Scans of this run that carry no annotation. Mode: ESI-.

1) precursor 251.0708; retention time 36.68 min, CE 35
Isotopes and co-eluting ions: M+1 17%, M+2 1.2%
179.2265:13 207.1478:87 208.1667:73 209.2299:18 222.1603:71 223.1591:100

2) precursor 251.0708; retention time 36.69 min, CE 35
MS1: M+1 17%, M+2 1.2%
149.1254:6 150.1476:5 179.0306:7 180.2204:10 181.0841:7 182.1542:5 194.2310:7 195.1583:6 196.1317:6 206.2247:6 207.1482:22 208.1671:100 209.0820:67 210.0415:11 222.0529:24 223.1510:93 224.1782:75

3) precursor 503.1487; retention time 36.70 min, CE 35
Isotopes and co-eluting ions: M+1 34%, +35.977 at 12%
251.1682:100

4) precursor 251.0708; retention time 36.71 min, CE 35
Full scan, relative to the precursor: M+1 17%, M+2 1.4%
206.1474:1 207.1531:4 208.1356:3 209.1595:1 222.0463:3 223.1549:4 251.0697:100

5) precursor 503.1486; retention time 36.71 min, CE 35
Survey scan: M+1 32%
251.0626:100

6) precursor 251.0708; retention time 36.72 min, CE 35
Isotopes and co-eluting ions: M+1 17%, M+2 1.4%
149.1030:12 179.1815:8 180.0424:15 181.1133:5 194.2364:7 207.1712:46 208.1201:86 209.2079:51 210.1195:10 222.0885:23 223.1243:100 224.1124:75

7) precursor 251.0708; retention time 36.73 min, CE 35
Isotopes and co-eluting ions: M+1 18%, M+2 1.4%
206.1062:21 207.1112:73 208.1600:63 209.2005:14 222.1226:63 223.1718:100

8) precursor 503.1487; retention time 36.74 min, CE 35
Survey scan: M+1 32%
251.0639:100

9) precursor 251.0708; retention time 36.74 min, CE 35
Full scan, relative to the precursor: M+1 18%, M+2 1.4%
149.1453:14 150.1315:6 179.1705:9 180.1770:14 181.1274:5 194.2189:6 195.2387:5 206.0948:11 207.0826:51 208.1096:99 209.1796:60 210.2400:15 222.1885:36 223.1611:100 224.1382:78

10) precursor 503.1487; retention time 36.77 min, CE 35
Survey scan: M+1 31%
251.0901:100

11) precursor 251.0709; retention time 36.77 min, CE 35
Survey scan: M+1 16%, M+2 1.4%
106.1237:4 148.9642:9 150.1288:10 174.0175:4 179.1794:10 180.1465:17 182.1356:9 193.0407:4 194.1178:10 206.9897:41 208.0989:100 209.1024:55 210.1275:13 222.0410:15 223.1389:99 224.1983:80

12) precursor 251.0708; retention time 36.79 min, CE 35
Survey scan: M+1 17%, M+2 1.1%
149.0778:15 206.2600:29 207.1688:88 208.0992:100 209.1344:18 222.0451:97 223.2201:98

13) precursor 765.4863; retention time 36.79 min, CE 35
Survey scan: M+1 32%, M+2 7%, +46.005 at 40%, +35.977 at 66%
721.3469:100

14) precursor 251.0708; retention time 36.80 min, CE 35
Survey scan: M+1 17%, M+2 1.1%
105.0858:6 149.1080:6 169.0419:4 179.1362:5 180.1364:10 181.0756:7 182.2206:6 193.0809:5 195.2303:5 206.2451:12 207.1456:46 208.2066:98 209.1384:56 210.1886:14 222.0544:28 223.1105:100 224.1282:72

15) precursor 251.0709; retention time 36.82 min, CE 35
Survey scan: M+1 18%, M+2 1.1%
149.1759:1 179.1194:1 206.2493:1 207.1090:3 208.2002:3 222.0977:3 223.1266:3 251.0712:100

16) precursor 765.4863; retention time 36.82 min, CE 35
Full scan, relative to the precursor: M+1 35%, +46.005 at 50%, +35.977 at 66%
721.3154:100

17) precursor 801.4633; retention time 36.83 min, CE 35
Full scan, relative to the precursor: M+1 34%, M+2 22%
721.3540:100 765.0743:15

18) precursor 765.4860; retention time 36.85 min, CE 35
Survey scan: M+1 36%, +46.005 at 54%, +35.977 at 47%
721.3419:100

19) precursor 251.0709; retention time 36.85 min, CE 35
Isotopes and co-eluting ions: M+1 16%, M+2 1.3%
149.0354:17 179.1414:13 206.1678:14 207.1033:88 208.1705:68 209.1928:13 222.1228:65 223.2232:100

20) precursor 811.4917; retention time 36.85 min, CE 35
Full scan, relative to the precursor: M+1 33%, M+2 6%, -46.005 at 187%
287.0417:40 461.4126:26 483.5197:21 551.0110:29 575.5516:42 696.1072:19 704.1243:15 713.1948:21 753.3190:22 793.4687:100 797.2862:35

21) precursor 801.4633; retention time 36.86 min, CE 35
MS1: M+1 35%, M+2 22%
721.3544:100 765.0163:19

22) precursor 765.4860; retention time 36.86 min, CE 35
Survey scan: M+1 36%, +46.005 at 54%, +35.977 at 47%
721.3791:100 722.3849:29

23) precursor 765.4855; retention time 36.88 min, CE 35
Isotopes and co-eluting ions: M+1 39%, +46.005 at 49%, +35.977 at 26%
721.3643:100

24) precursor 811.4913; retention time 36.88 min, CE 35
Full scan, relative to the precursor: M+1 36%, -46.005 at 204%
506.7032:30 589.7153:35 647.3834:27 753.9408:91 775.1157:74 784.3651:32 789.9987:100 793.3111:87

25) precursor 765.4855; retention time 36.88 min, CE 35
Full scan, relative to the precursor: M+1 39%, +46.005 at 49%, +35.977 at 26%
721.3809:100 722.3680:67

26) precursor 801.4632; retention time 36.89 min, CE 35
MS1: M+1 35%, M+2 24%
721.3298:100 765.0822:17

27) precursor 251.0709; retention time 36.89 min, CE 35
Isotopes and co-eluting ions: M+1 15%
179.2287:20 206.1644:19 207.1651:83 208.1405:67 209.1051:19 222.1918:87 223.0899:100

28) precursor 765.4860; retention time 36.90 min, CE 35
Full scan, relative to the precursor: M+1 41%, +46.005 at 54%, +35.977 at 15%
721.3566:100

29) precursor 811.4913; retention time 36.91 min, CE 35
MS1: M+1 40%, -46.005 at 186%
303.9539:47 502.9988:100 789.3031:92

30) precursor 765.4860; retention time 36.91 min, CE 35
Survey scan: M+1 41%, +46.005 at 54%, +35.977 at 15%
721.4286:100 722.3494:51

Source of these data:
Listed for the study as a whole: Jatropha curcas, blank sample
MS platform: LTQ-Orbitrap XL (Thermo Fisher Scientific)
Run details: dev stage: stage 1 (female flower-buds); tissue: fruit; isolate: KDRI2022_SE15_JC0001
Project: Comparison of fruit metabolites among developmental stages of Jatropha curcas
